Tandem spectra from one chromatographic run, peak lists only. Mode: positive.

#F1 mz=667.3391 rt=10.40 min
strong (>30%): 465.228 480.249 549.286 593.276 594.278 607.287 635.281
medium (5-30%): 158.965 226.953 362.929 422.235 430.905 466.229 479.247 481.253 503.243 504.245 521.290 527.415 534.230 550.285 565.274 575.267 576.272 599.260 608.294 636.283 665.331

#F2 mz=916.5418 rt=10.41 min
strong (>30%): 158.964 202.008 203.019 226.949 257.103 265.977 267.059 275.120 288.236 308.125 383.719 430.909 476.212 491.174 523.610 531.326 535.440 548.329 549.037 797.488 818.447 841.508 874.304 874.488 890.598 898.500 899.497 914.460

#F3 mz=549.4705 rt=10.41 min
strong (>30%): 95.081 157.125 226.944 229.042 243.949 319.209 332.180 335.245 346.278 367.180 368.027 421.168 461.404 462.357 462.414 463.401 480.069 480.335 481.254 482.265 503.214 503.245 535.458 536.352 543.780 546.401 546.564 547.436

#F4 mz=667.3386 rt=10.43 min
strong (>30%): 480.250 503.241 549.282 593.273 594.278 665.334
medium (5-30%): 448.265 465.228 466.244 481.262 487.229 502.245 504.253 505.253 550.288 559.267 560.274 575.261 577.280 587.263 595.283 607.286 608.286 609.298 634.314 635.281 636.276 665.447

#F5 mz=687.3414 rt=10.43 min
strong (>30%): 656.294
medium (5-30%): 139.034 154.044 227.187 237.210 307.155 509.195 510.205 527.200 541.217 542.220 545.236 555.224 557.263 581.217 584.282 585.267 587.261 595.242 629.292 657.296 658.308 659.317 669.273 683.434 683.525 684.439 685.447

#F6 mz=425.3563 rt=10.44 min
strong (>30%): 175.110 425.354
medium (5-30%): 105.067 111.116 122.056 128.061 133.101 141.029 145.101 157.100 171.117 173.096 175.142 185.133 199.150 200.199 201.126 210.843 213.159 215.133 233.230 253.193 265.189 311.257 332.217 380.995 386.171 408.420

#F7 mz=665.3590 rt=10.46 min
strong (>30%): 559.270 560.274 587.264 588.278 633.307
medium (5-30%): 226.954 247.127 287.239 362.924 466.236 473.226 474.238 485.231 486.230 488.255 527.416 531.235 549.285 551.301 561.271 563.279 574.248 577.283 589.488 593.278 635.315 663.283 663.474

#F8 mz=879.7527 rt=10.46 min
strong (>30%): 451.355
medium (5-30%): 173.078 179.108 200.952 226.947 275.143 279.232 408.892 425.177 434.175 444.823 452.359 453.360 469.370 492.367 580.345 651.263 722.424 822.394 834.444 834.495 842.480 846.471 860.490 862.471 876.478 876.584 877.496

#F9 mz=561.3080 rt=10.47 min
strong (>30%): 107.086 117.090 135.050 135.067 277.220 289.919 305.299 330.109 333.107 435.250 447.215 459.375 461.238 505.263 507.283 508.297 524.358 524.422 525.442 526.337 533.256 534.272 535.267 535.308 537.335 538.790 549.304 559.468

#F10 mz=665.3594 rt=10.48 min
strong (>30%): 559.271 560.275 633.306
medium (5-30%): 158.963 197.099 226.952 362.919 473.233 474.243 476.228 515.238 527.417 549.284 550.287 561.279 562.271 577.282 578.282 587.264 634.308 634.365 635.324 662.262 662.372 663.269 663.323 663.439 663.523

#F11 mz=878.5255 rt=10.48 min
strong (>30%): 451.356 860.485
medium (5-30%): 122.101 167.098 199.994 261.243 452.358 453.355 469.364 472.388 481.541 492.407 568.359 585.102 588.230 612.810 652.249 722.411 723.418 772.459 782.771 835.461 861.484 862.488 864.488 875.445 875.563 875.602

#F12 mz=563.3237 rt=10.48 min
strong (>30%): 433.201 433.236 435.253 447.220 461.232 462.240 507.275 533.256 534.261 535.272 535.305 536.304 561.287
medium (5-30%): 184.892 226.949 316.204 362.924 434.247 436.255 446.253 448.226 463.238 508.270 517.252 518.271 519.231 519.263 537.315

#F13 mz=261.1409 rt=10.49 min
strong (>30%): 180.988 222.865 243.179 259.064 259.114 259.137 259.278

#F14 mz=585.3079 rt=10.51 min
strong (>30%): 582.402 583.403 583.439
medium (5-30%): 125.127 155.103 173.073 226.941 242.923 255.240 259.146 273.172 340.054 351.236 384.917 398.852 430.916 440.513 456.780 459.374 519.361 519.483 519.547 535.348 553.364 574.685 582.887 583.263 583.303

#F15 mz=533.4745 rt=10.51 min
strong (>30%): 139.032 154.130 157.125 158.094 172.981 173.074 184.885 191.140 226.956 235.200 244.932 249.231 265.960 316.794 327.935 377.294 394.148 394.907 408.786 417.227 453.773 459.208 467.356 498.306 530.512 531.333 531.373 531.438

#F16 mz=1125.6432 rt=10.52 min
strong (>30%): 563.301 564.303
medium (5-30%): 562.296 565.305

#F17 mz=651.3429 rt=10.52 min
strong (>30%): 578.286
medium (5-30%): 226.950 289.085 295.174 435.214 436.218 463.211 464.219 466.027 477.225 478.279 535.286 548.246 549.284 561.280 562.292 563.268 564.273 565.280 573.469 579.289 580.302 585.284 586.280 587.281 607.258 608.307 648.443

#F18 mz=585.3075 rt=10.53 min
strong (>30%): 108.085 133.089 157.115 158.961 187.070 226.952 245.072 317.206 333.204 355.183 362.922 369.360 391.308 454.075 470.191 485.338 524.407 548.879 553.874 554.376 557.278 581.375 582.248 582.400 582.898 583.328 583.355 583.437

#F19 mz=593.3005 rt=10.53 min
strong (>30%): 503.244 504.245 549.285
medium (5-30%): 184.891 226.949 252.878 404.264 406.199 407.222 421.239 433.232 434.249 447.225 454.227 456.834 461.227 475.243 492.222 505.244 521.298 522.277 525.289 561.277 562.279 565.283 566.282 590.437 591.373

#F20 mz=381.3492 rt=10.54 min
strong (>30%): 147.945 174.069 184.896 189.123 217.026 226.953 295.099 298.971 315.103 338.277 340.363 341.152 349.027 352.289 363.326 379.186 379.336

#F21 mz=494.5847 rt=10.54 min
strong (>30%): 226.948 241.196 270.243 345.696 362.919 491.441 492.441 492.542
medium (5-30%): 128.140 158.964 207.091 227.196 280.127 318.791 359.803 392.357 412.125 415.376 425.324 426.359 430.908 439.435 447.756 451.419 455.331 456.308 476.470 487.195

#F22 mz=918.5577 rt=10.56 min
strong (>30%): 93.068 191.107 226.952 265.963 268.848 289.241 357.151 362.942 366.075 439.220 462.191 481.551 512.445 515.094 516.323 533.233 536.810 585.271 591.227 615.281 643.480 691.153 762.803 874.488 876.500 900.418 915.496 916.476

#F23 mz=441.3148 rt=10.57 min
strong (>30%): 371.171 399.266 438.504 439.507
medium (5-30%): 172.087 185.110 203.121 275.193 300.778 306.887 315.156 372.897 375.314 395.323 400.353 420.242 438.249 439.232 439.335

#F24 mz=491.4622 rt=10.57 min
strong (>30%): 166.099 187.150 207.092 226.957 242.277 242.302 245.179 270.245 318.785 320.240 355.134 371.062 380.072 382.808 394.856 405.226 437.274 445.247 448.448 449.288 451.350 453.317 455.774 468.235 485.033 487.302 489.100 489.430

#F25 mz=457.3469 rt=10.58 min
strong (>30%): 375.251 415.357 455.342
medium (5-30%): 115.111 160.988 166.094 191.179 193.192 210.122 210.225 218.174 252.870 271.065 292.119 295.250 301.285 320.863 329.708 367.024 377.232 409.137 413.292 417.315 441.370 454.275 454.788 454.915 455.401

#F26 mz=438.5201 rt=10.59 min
strong (>30%): 138.819 141.988 158.967 183.114 271.888 281.211 296.136 315.151 320.258 321.869 341.337 369.147 371.177 391.289 397.370 399.986 404.829 421.406 422.407 436.108 436.300 436.384

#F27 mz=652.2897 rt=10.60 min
strong (>30%): 650.267
medium (5-30%): 580.310 614.288 615.296 616.287 617.280 649.438
weak (<5%): 618.285 649.322 649.352 649.490

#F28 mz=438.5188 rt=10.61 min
strong (>30%): 174.108 183.176 185.094 185.118 186.225 186.887 208.046 208.069 211.202 214.257 249.184 252.879 325.091 346.789 371.162 378.675 395.294 421.372 423.360 435.377 436.114 436.188 436.342

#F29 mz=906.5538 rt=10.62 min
strong (>30%): 226.954 904.508
medium (5-30%): 91.053 233.011 283.076 322.149 386.070 420.890 466.088 494.566 498.902 515.070 548.301 550.223 567.395 575.158 634.879 748.441 770.841 771.843 822.452 845.485 860.474 862.480 876.483 902.457 903.450 903.553

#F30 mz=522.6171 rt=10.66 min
strong (>30%): 151.111 155.068 173.128 184.901 193.057 202.985 221.142 252.873 298.332 311.173 320.859 391.355 407.371 409.169 414.160 421.328 439.165 454.843 473.451 474.366 487.380 513.206 519.216 519.380 519.484 520.394 520.467 520.537

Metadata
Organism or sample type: Cyanobacteria
MS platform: maXis
Preparation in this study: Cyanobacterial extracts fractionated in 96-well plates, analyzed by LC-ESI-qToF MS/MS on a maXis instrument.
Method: LC-ESI-qToF MS/MS, maXis
Data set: Cyanobacteria
